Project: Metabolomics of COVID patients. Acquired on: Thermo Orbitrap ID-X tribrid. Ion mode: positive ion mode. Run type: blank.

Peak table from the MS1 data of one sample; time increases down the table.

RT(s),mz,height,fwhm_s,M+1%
625,255.1775,2.7e6,17,-
625,305.1725,1.1e6,5,-
625,439.2485,1.0e6,18,-
625,179.1430,9.5e5,16,-
625,263.1618,8.8e5,22,-
625,194.1515,7.6e5,3,-
625,375.2922,6.4e5,13,-
625,247.1667,5.7e5,7,-
625,165.1274,4.9e5,3,-
625,365.2296,1.8e6,19,-
625,337.0750,1.7e6,3,-
625,291.1932,1.6e6,22,-
625,329.2309,8.6e5,5,-
625,113.0598,4.7e5,3,-
626,255.1567,2.7e6,5,13
626,233.1900,1.2e6,4,-
626,228.2039,1.1e6,17,-
626,277.2161,1.1e6,2,-
626,153.0910,8.7e5,21,-
626,310.2354,6.0e5,2,-
626,368.2486,5.6e5,4,-
626,109.1013,3.1e6,31,-
626,265.1775,2.2e6,18,-
626,359.2611,1.1e6,26,-
626,312.3626,8.2e5,5,-
626,391.2273,6.7e5,13,-
626,287.2217,6.0e5,6,-
626,189.1638,5.4e5,12,-
626,193.1223,5.2e5,9,-
626,205.0859,4.6e5,3,-
627,249.1825,2.8e6,10,-
627,257.2111,1.9e6,12,-
627,181.1223,1.8e6,4,-
627,377.3079,1.4e6,7,-
627,187.1328,1.1e6,9,-
627,316.2847,9.9e5,6,-
627,325.1991,9.9e5,20,-
627,395.2399,9.2e5,14,-
627,341.2120,8.6e5,19,-
627,273.1098,7.3e5,3,-
627,443.2797,6.8e5,12,-
627,125.0598,5.3e5,6,-
627,102.0094,5.0e5,4,-
627,323.2194,3.5e6,21,-
627,259.1668,3.2e6,4,16
627,281.2089,1.4e6,6,-
627,321.2038,1.2e6,17,-
627,429.2642,7.6e5,16,-
627,298.2742,7.1e5,3,-
627,251.1253,5.9e5,4,-
627,279.1016,5.8e5,4,-
627,167.1066,5.2e5,6,-
627,229.1619,2.7e6,18,19
627,383.2593,2.1e6,27,18
627,313.2193,1.7e6,16,-
627,221.1173,1.5e6,4,-
627,336.2533,1.1e6,3,-
627,268.2272,7.2e5,3,-
627,317.1724,6.0e5,3,-
627,197.1172,5.8e5,6,-
627,347.1253,4.9e5,2,-
627,331.2302,4.4e5,2,-
628,269.1932,2.7e6,15,-
628,225.1849,2.6e6,3,-
628,287.2038,1.9e6,17,-
628,325.2352,1.9e6,16,-
628,253.1774,1.8e6,10,-
628,437.2693,1.6e6,12,-
628,413.2692,1.4e6,19,-
628,372.2644,1.3e6,12,-
628,331.1882,1.3e6,3,-
628,149.1325,1.2e6,12,-
628,369.2610,1.1e6,13,-
628,323.2014,1.0e6,8,-
628,239.1279,9.5e5,3,-
628,352.2538,9.5e5,23,-
628,312.2250,9.2e5,7,-
628,332.2796,8.0e5,18,-
628,363.2924,7.6e5,11,-
628,243.0876,7.3e5,17,-
628,363.2143,5.9e5,8,-
628,279.1932,2.4e6,13,-
628,342.2539,1.5e6,16,-
628,167.0703,1.4e6,4,-
628,385.2760,1.1e6,17,-
628,175.1117,9.2e5,7,-
628,275.2581,7.7e5,8,-
628,272.2302,7.0e5,14,-
628,225.1670,6.6e5,11,-
628,233.1511,6.4e5,9,-
628,149.0597,6.2e5,7,-
628,297.2040,5.3e5,2,-
628,113.0962,3.9e5,3,-
629,183.1743,1.9e6,26,-
629,309.2058,1.9e6,2,-
629,327.2350,1.3e6,21,-
629,191.1794,8.4e5,17,-
629,324.2227,7.6e5,17,-
629,240.2039,7.1e5,25,-
629,309.2222,5.7e5,2,-
